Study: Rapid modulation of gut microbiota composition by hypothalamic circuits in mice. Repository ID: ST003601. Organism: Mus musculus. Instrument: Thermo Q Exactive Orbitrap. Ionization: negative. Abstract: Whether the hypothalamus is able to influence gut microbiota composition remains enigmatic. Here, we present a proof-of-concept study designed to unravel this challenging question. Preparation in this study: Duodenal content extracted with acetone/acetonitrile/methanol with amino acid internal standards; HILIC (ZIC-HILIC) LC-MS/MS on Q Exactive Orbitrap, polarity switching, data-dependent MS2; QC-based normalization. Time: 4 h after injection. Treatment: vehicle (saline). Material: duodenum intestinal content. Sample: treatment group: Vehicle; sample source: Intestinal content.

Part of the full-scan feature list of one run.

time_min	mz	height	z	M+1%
11.78	197.9640	6.6e4	-	-
11.78	264.9343	6.1e4	-	-
11.78	780.3519	5.6e4	-	-
11.83	349.0243	5.5e5	-	-
11.83	391.0160	3.5e5	-	-
11.83	92.0107	8.2e4	-	-
11.89	279.2329	1.9e5	-	-
11.89	127.0526	1.5e5	-	-
11.89	261.0225	1.0e5	-	-
11.89	196.0293	8.8e4	-	-
11.89	213.1251	3.4e4	-	-
11.94	129.9770	8.1e5	-	-
11.94	74.0249	6.4e5	-	-
11.94	193.0361	4.8e5	-	-
11.94	68.9958	3.4e5	-	-
11.94	303.2329	1.9e5	-	-
11.94	91.0186	9.1e4	-	-
11.94	375.2757	8.3e4	-	-
11.99	189.0890	7.9e5	-	-
11.99	164.0399	1.6e5	-	-
11.99	267.0208	1.5e5	-	-
11.99	307.9973	1.1e5	-	-
11.99	140.0366	5.8e4	-	-
12.05	113.0370	5.9e5	-	-
12.05	114.0208	2.4e5	-	-
12.05	217.0835	1.7e5	-	-
12.05	240.0105	1.7e5	-	-
12.05	201.0888	1.7e5	-	-
12.05	304.0785	1.3e5	-	-
12.05	171.0422	1.2e5	-	-
12.05	78.9593	7.6e4	-	-
12.05	98.9498	6.0e4	-	-
12.05	134.0009	4.8e4	-	-
12.05	77.0287	3.3e4	-	-
12.10	154.9998	4.7e5	1	9
12.10	200.0185	3.4e5	-	-
12.10	217.0081	2.0e5	-	-
12.10	238.9944	1.8e5	-	-
12.10	275.0881	6.5e4	-	-
12.10	281.2486	3.5e4	-	-
12.15	91.0276	3.6e5	-	-
12.15	222.0000	2.6e5	-	-
12.15	289.9869	9.8e4	-	-
12.15	126.9063	5.0e4	-	-
12.15	306.9809	4.8e4	-	-
12.15	205.0286	4.2e4	-	-
12.21	219.0992	7.5e5	1	8
12.21	90.9816	3.0e5	-	-
12.21	172.9588	2.3e5	-	-
12.21	174.0029	1.9e5	-	-
12.21	361.1731	1.3e5	-	-
12.21	347.1574	8.0e4	-	-
12.21	304.1151	7.9e4	-	-
12.21	325.2387	5.6e4	-	-
12.21	88.0046	4.8e4	-	-
12.21	332.9220	2.5e4	-	-
12.26	86.0001	3.2e5	-	-
12.26	229.0122	8.1e4	-	-
12.26	418.1946	5.2e4	-	-
12.26	201.0024	2.8e4	-	-
12.26	211.9141	2.7e4	-	-
12.26	135.0461	2.7e4	-	-
12.26	194.9249	2.3e4	-	-
12.31	68.9958	3.5e5	-	-
12.31	218.9640	2.6e5	-	-
12.31	214.0492	2.1e5	-	-
12.31	295.2279	5.2e4	-	-
12.31	174.0135	5.0e4	-	-
12.31	99.0095	4.8e4	-	-
12.31	237.0620	4.5e4	-	-
12.31	258.9156	3.8e4	-	-
12.31	84.9518	3.5e4	-	-
12.31	162.0784	3.3e4	-	-
12.31	84.9437	3.0e4	-	-
12.37	435.1192	4.9e5	1	14
12.37	140.9874	4.0e5	-	-
12.37	317.1469	4.0e5	-	-
12.37	202.0842	3.8e5	-	-
12.37	247.0935	1.7e5	-	-
12.37	347.0401	1.5e5	-	-
12.37	182.9828	1.3e5	-	-
12.37	118.9053	4.1e4	-	-
12.37	104.9552	3.8e4	-	-
12.37	156.0064	3.2e4	-	-
12.42	235.9540	2.8e5	-	-
12.42	230.0343	2.1e5	-	-
12.42	203.0681	1.9e5	-	-
12.42	142.9828	1.2e5	-	-
12.42	188.9825	1.2e5	-	-
12.42	208.9352	1.1e5	-	-
12.42	119.9483	9.0e4	-	-
12.42	226.9969	6.3e4	-	-
12.42	358.1737	5.7e4	-	-
12.42	185.0576	5.5e4	-	-
12.42	210.9323	4.7e4	-	-
12.42	280.0284	4.3e4	-	-
12.42	69.0095	3.7e4	-	-
12.42	178.9781	3.4e4	-	-
12.47	128.9609	3.5e5	-	-
12.47	135.9722	8.9e4	-	-
